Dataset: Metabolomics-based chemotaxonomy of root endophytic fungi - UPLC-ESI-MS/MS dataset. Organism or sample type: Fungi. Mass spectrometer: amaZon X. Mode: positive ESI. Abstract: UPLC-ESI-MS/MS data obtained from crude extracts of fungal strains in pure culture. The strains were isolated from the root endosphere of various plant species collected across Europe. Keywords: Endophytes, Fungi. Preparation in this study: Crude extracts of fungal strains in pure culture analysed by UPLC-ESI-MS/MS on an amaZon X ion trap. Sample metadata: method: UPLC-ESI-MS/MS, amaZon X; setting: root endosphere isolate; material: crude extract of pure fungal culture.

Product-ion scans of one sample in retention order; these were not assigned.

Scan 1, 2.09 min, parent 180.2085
[
138.095	999;
159.948	503;
121.062	447;
120.060	236;
135.178	137;
137.146	88;
152.989	43
]

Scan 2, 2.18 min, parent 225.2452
[
206.978	999;
155.896	353;
147.013	299;
205.038	299;
136.902	297;
206.053	251;
195.084	243;
164.053	229;
202.991	227;
153.115	206;
190.991	205;
114.115	178;
205.207	177;
181.084	161
]

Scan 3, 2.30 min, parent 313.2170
[
256.002	999;
199.918	480;
295.173	472;
296.208	360;
277.024	350;
156.051	302;
109.141	298;
153.022	284;
219.182	282;
211.968	281;
176.961	268;
293.116	264;
275.105	263;
293.977	252
]

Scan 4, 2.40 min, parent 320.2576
[
290.078	999;
189.974	166;
291.024	134;
161.975	107;
302.069	63;
303.123	60;
268.337	58;
288.918	58;
272.000	57;
164.899	44;
205.123	43;
160.929	40;
181.035	31;
258.022	31
]

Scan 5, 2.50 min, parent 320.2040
[
290.046	999;
161.977	286;
291.149	165;
181.025	127;
272.045	116;
301.059	103;
150.095	89;
189.916	75;
273.906	60;
272.245	58;
160.967	53;
301.963	50;
251.991	42;
173.866	40
]

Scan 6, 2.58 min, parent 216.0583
[
104.033	999;
113.056	912;
197.987	223;
156.115	62;
198.176	45;
161.209	38
]

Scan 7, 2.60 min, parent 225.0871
[
207.073	999;
113.976	569;
205.994	371;
195.116	243;
164.965	218;
207.897	150;
192.991	129;
149.178	119;
121.052	118;
201.235	103;
205.084	67;
180.991	65;
169.178	63;
200.893	38
]

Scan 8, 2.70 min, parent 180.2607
[
159.997	999;
151.078	603;
161.084	260;
177.897	254;
150.053	249;
136.022	233;
161.866	187;
153.928	170;
134.997	169;
119.990	164;
152.958	142;
122.986	45
]

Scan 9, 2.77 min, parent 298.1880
[
280.015	999;
180.001	501;
281.082	108;
279.191	84;
181.090	42
]

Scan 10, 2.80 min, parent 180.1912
[
153.091	999;
150.943	618;
154.022	467;
159.946	252;
134.022	157;
161.182	148;
120.052	108;
164.892	86;
160.954	64;
161.922	55;
162.917	34
]

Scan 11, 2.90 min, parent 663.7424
[
607.340	999;
551.231	943;
608.308	330;
495.255	284;
552.348	163;
601.643	143;
496.247	109;
549.092	101;
465.897	101;
555.834	96;
599.951	80;
627.572	80;
609.310	68;
553.107	67
]

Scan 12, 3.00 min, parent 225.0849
[
207.022	999;
205.928	205;
200.847	158;
208.084	147;
164.878	142;
202.772	135;
147.084	132;
195.071	106;
161.022	96;
204.940	86;
177.990	75;
205.153	72;
187.178	71;
133.111	69
]

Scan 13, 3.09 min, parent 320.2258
[
290.102	999;
161.935	177;
302.070	161;
189.993	142;
291.043	87;
297.781	65;
303.008	58;
160.908	54;
272.085	47;
284.963	37
]

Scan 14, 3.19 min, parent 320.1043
[
290.090	999;
161.965	521;
189.955	228;
301.092	180;
272.076	166;
300.050	166;
291.043	162;
288.075	122;
302.070	108;
181.001	105;
259.943	77;
318.242	69;
283.046	53;
289.076	48
]

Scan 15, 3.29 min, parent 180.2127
[
140.113	999;
120.026	945;
159.959	930;
152.996	530;
151.084	514;
138.981	125
]

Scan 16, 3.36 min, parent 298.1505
[
280.041	999;
180.025	497;
281.026	68;
153.040	48;
279.029	47;
182.026	34
]

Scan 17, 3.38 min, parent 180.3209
[
120.093	999;
160.026	953;
160.820	443;
137.959	236;
154.897	179;
148.052	113;
109.958	101
]

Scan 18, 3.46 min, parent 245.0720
[
120.052	999;
226.049	545;
184.123	532;
182.095	460;
189.058	322;
225.074	276;
217.056	262;
144.900	252;
159.010	183;
231.084	155;
197.866	141;
215.039	140;
186.022	109;
169.991	105
]

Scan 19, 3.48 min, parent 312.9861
[
294.033	999;
255.977	848;
310.085	563;
296.029	389;
188.094	367;
269.967	345;
295.026	337;
199.944	276;
209.196	259;
155.957	256;
177.996	243;
187.928	237;
109.061	227;
185.984	223
]

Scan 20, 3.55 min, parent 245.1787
[
197.222	999;
120.076	968;
225.894	627;
212.866	607;
226.168	556;
135.054	442;
161.078	437;
213.956	395;
225.055	390;
175.178	315;
115.116	306;
183.084	301;
186.028	266;
215.064	248
]

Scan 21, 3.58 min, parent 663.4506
[
607.284	999;
551.285	783;
495.144	406;
552.288	406;
608.243	323;
602.125	167;
599.065	146;
534.072	99;
624.241	98;
656.369	95;
643.750	95;
625.586	90;
627.138	89;
646.048	88
]

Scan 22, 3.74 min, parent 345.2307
[
313.059	999;
314.048	190;
169.066	137;
327.036	75
]

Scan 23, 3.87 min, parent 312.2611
[
177.006	999;
145.023	691;
188.016	651;
178.020	113;
117.084	79;
146.068	51;
175.058	49;
294.987	42;
188.926	31;
176.022	31;
205.940	31
]

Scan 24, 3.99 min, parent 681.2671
[
382.050	999;
383.026	620;
618.161	613;
352.086	597;
617.174	553;
616.951	547;
617.810	402;
664.119	375;
502.901	367;
663.849	356;
567.754	349;
499.147	336;
670.616	314;
591.653	298
]

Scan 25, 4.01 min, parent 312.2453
[
177.059	999;
145.019	576;
188.049	476;
293.926	187;
256.009	179;
199.920	150;
295.089	137;
117.119	110;
278.853	100;
293.200	97;
177.995	93;
133.082	85;
255.178	70;
296.073	65
]

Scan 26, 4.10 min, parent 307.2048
[
131.138	999;
290.100	750;
289.103	732;
177.046	570;
304.055	552;
244.960	523;
287.088	388;
229.116	330;
235.170	322;
249.129	303;
247.928	259;
273.053	243;
263.016	240;
277.212	239
]

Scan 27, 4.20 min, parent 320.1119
[
290.084	999;
161.963	258;
301.134	223;
272.082	155;
302.088	139;
291.062	124;
189.989	96;
299.991	92;
145.054	75;
297.832	69;
191.986	61;
288.027	59;
303.111	54;
272.241	54
]

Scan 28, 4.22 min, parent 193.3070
[
135.022	999;
163.014	732;
128.897	553;
174.054	432;
174.896	292
]

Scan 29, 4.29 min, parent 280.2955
[
180.017	999;
182.038	193;
153.042	152;
147.974	53;
181.080	51;
249.090	46;
263.089	46;
252.012	41;
120.016	40;
153.957	31
]

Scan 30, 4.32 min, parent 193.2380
[
172.959	999;
167.865	202;
135.051	176;
174.837	123;
174.992	56
]
